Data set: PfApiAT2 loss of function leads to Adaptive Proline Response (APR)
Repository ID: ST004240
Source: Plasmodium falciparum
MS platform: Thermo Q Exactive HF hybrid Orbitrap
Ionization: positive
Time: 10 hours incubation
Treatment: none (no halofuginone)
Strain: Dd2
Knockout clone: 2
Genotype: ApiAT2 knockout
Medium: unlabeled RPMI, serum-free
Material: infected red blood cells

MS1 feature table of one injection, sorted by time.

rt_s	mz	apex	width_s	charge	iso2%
833	687.680	2.9e5	6	-	-
833	799.366	2.9e5	4	-	-
833	721.524	1.2e6	5	-	-
833	756.447	9.0e5	2	-	-
833	796.154	5.8e5	3	-	-
833	720.952	4.6e5	1	-	-
833	796.050	4.4e5	2	-	-
833	794.467	4.1e5	1	-	-
833	796.475	3.9e5	3	-	-
834	688.545	1.7e6	3	-	-
834	756.642	5.7e5	2	-	-
834	755.197	5.1e5	2	-	-
834	658.828	4.6e5	4	-	-
834	754.448	3.8e5	2	1	-
834	687.725	3.7e5	4	-	-
834	686.498	3.6e5	2	-	-
834	795.311	2.8e5	2	-	-
834	758.699	2.7e5	4	-	-
834	721.381	2.5e6	10	-	-
834	658.654	9.8e5	2	-	-
834	794.418	6.3e5	5	-	-
834	796.315	6.1e5	6	-	-
834	722.570	5.1e5	3	-	-
834	755.247	4.0e5	3	-	-
834	754.896	3.7e5	3	-	-
834	719.233	3.4e5	5	-	-
834	688.591	1.6e6	8	-	-
834	688.636	1.6e6	4	-	-
834	797.367	1.5e6	4	1	-
834	758.549	5.4e5	1	-	-
834	794.048	3.9e5	3	-	-
834	754.495	3.6e5	3	2	-
834	718.522	3.2e5	1	-	-
834	794.945	3.0e5	3	-	-
835	658.785	7.0e5	3	-	-
835	755.645	4.8e5	4	-	-
835	719.141	4.4e5	9	-	-
835	794.626	4.2e5	3	-	-
835	756.700	3.6e5	2	-	-
835	798.052	3.4e5	3	-	-
835	722.427	3.4e5	9	-	-
835	759.399	3.0e5	3	-	-
835	796.367	5.6e5	4	-	-
835	719.095	5.1e5	2	-	-
835	798.154	4.4e5	5	-	-
835	719.187	3.8e5	10	-	-
835	759.499	3.6e5	4	-	-
835	688.910	3.3e5	4	-	-
835	755.997	3.3e5	1	-	-
835	796.787	7.0e5	2	-	-
835	631.167	4.9e5	1	-	-
835	795.417	3.0e5	2	-	-
835	686.363	2.8e5	2	-	-
835	721.047	1.3e6	2	-	-
835	756.545	9.1e5	8	-	-
835	720.475	5.0e5	8	-	-
835	795.574	4.0e5	4	-	-
835	758.449	3.5e5	4	-	-
835	794.104	3.3e5	6	-	-
836	721.237	2.7e6	12	-	-
836	720.523	8.1e5	3	-	-
836	796.209	5.7e5	2	-	-
836	794.733	5.7e5	2	-	-
836	798.418	4.6e5	1	-	-
836	754.298	3.2e5	3	-	-
836	720.619	3.1e5	4	-	-
836	795.948	2.9e5	2	-	-
836	721.190	2.6e6	11	-	-
836	757.098	1.9e6	11	2	-
836	688.364	1.1e6	5	-	-
836	631.376	4.1e5	1	-	-
836	631.209	3.1e5	5	-	-
836	723.286	3.1e5	1	-	-
836	718.567	2.7e5	5	-	-
836	796.945	2.8e6	12	-	-
836	658.740	1.1e6	2	-	-
836	756.448	8.5e5	2	-	-
836	798.314	6.1e5	2	-	-
836	756.497	5.0e5	1	-	-
836	631.334	4.7e5	4	-	-
836	754.247	4.0e5	8	-	-
836	658.872	3.9e5	7	-	-
836	722.476	3.7e5	1	-	-
836	793.890	3.5e5	3	-	-
837	757.198	3.2e6	17	-	-
837	721.142	2.1e6	7	-	-
837	721.094	1.3e6	6	3	-
837	721.668	6.5e5	2	-	-
837	796.262	5.6e5	2	-	-
837	794.839	4.6e5	8	-	-
837	756.348	4.6e5	6	-	-
837	758.599	4.1e5	6	-	-
837	793.258	3.5e5	2	-	-
837	718.616	3.5e5	6	-	-
837	754.598	3.4e5	4	-	-
837	753.547	3.2e5	5	-	-
837	685.816	3.0e5	6	-	-
837	754.397	5.4e5	4	-	-
837	720.714	4.5e5	2	1	-
837	631.293	3.2e5	2	-	-
837	688.454	1.5e6	9	-	-
837	756.699	4.6e5	5	-	-
837	722.381	4.5e5	2	-	-
838	757.049	1.7e6	2	-	-
838	688.773	8.7e5	1	-	-
838	794.267	6.8e5	2	-	-
838	757.749	4.8e5	5	-	-
838	796.472	4.4e5	3	-	-
838	718.903	4.3e5	1	-	-
838	793.996	2.7e5	2	-	-
838	797.262	3.0e6	7	-	-
838	796.840	1.3e6	7	-	-
838	754.346	8.5e5	2	2	-
838	688.819	7.9e5	3	-	-
838	797.473	7.9e5	4	-	-
838	798.104	6.3e5	3	-	-
838	796.788	5.9e5	8	-	-
838	794.945	4.9e5	3	-	-
838	796.574	4.1e5	2	-	-
838	796.683	3.9e5	2	-	-
838	720.239	3.7e5	4	-	-
838	657.914	2.8e5	2	-	-
838	721.333	3.2e6	4	-	-
838	797.420	1.1e6	4	-	-
838	658.655	8.9e5	2	-	-
838	756.597	6.7e5	3	-	-
838	755.148	6.0e5	2	-	-
838	688.864	5.1e5	2	-	-
838	754.798	3.1e5	5	-	-
838	687.680	3.0e5	4	-	-
838	757.148	3.0e6	9	-	-
838	722.429	6.8e5	2	-	-
838	658.827	6.2e5	3	-	-
838	756.734	4.9e5	2	-	-
838	796.159	4.6e5	3	-	-
838	794.788	4.2e5	4	-	-
838	793.943	3.8e5	5	-	-
838	718.761	3.4e5	3	3	-
838	755.545	3.4e5	4	-	-
839	688.682	1.1e6	12	-	-
839	658.566	1.0e6	2	-	-
839	658.697	9.7e5	9	-	-
839	757.648	8.5e5	2	-	-
839	688.318	7.7e5	4	-	-
839	796.104	7.1e5	2	-	-
839	658.523	6.6e5	4	-	-
839	794.894	6.2e5	2	-	-
839	755.100	5.0e5	4	-	-
839	756.300	4.8e5	2	-	-
839	794.521	4.1e5	4	-	-
839	687.730	3.8e5	4	-	-
839	722.238	3.2e5	4	-	-
839	720.763	2.7e5	5	-	-
839	757.549	1.6e6	4	-	-
839	797.579	5.0e5	5	-	-
839	794.571	4.9e5	6	-	-
839	758.248	4.3e5	2	-	-
839	792.943	3.7e5	1	-	-
839	759.296	3.3e5	2	-	-
839	753.747	3.0e5	6	-	-
839	757.448	2.6e6	8	-	-
839	688.409	1.2e6	5	1	-
839	794.470	9.0e5	2	1	-
839	688.728	8.7e5	2	-	-
839	722.286	8.0e5	1	-	-
839	720.428	6.3e5	2	-	-
839	721.619	6.1e5	5	-	-
839	795.419	4.4e5	6	-	-
839	796.419	4.3e5	6	-	-
839	719.286	4.1e5	3	-	-
839	721.716	3.4e5	2	-	-
839	791.998	3.1e5	4	-	-
839	755.948	2.9e5	8	-	-
839	797.526	7.6e5	4	-	-
839	756.446	6.4e5	3	-	-
839	720.379	4.9e5	3	-	-
839	755.798	2.8e5	6	-	-
839	754.206	2.7e5	3	-	-
840	794.316	7.9e5	2	-	-
840	755.495	4.4e5	5	-	-
840	796.308	4.2e5	2	-	-
840	719.380	4.0e5	2	-	-
840	687.632	3.6e5	4	-	-
840	752.395	3.1e5	2	-	-
840	721.571	1.1e6	3	-	-
840	794.367	6.3e5	9	-	-
840	720.330	5.8e5	2	3	-
840	658.436	5.5e5	2	-	-
840	796.213	5.4e5	2	-	-
840	794.624	5.1e5	5	-	-
840	795.524	4.7e5	2	-	-
840	795.679	3.8e5	2	-	-
840	755.745	3.8e5	2	-	-
840	721.476	1.6e6	3	-	-
840	754.895	6.1e5	4	-	-
840	757.697	5.8e5	4	-	-
840	798.260	4.5e5	2	1	-
840	689.545	4.0e5	3	-	-
840	753.892	3.3e5	4	-	-
841	796.893	1.9e6	14	-	-
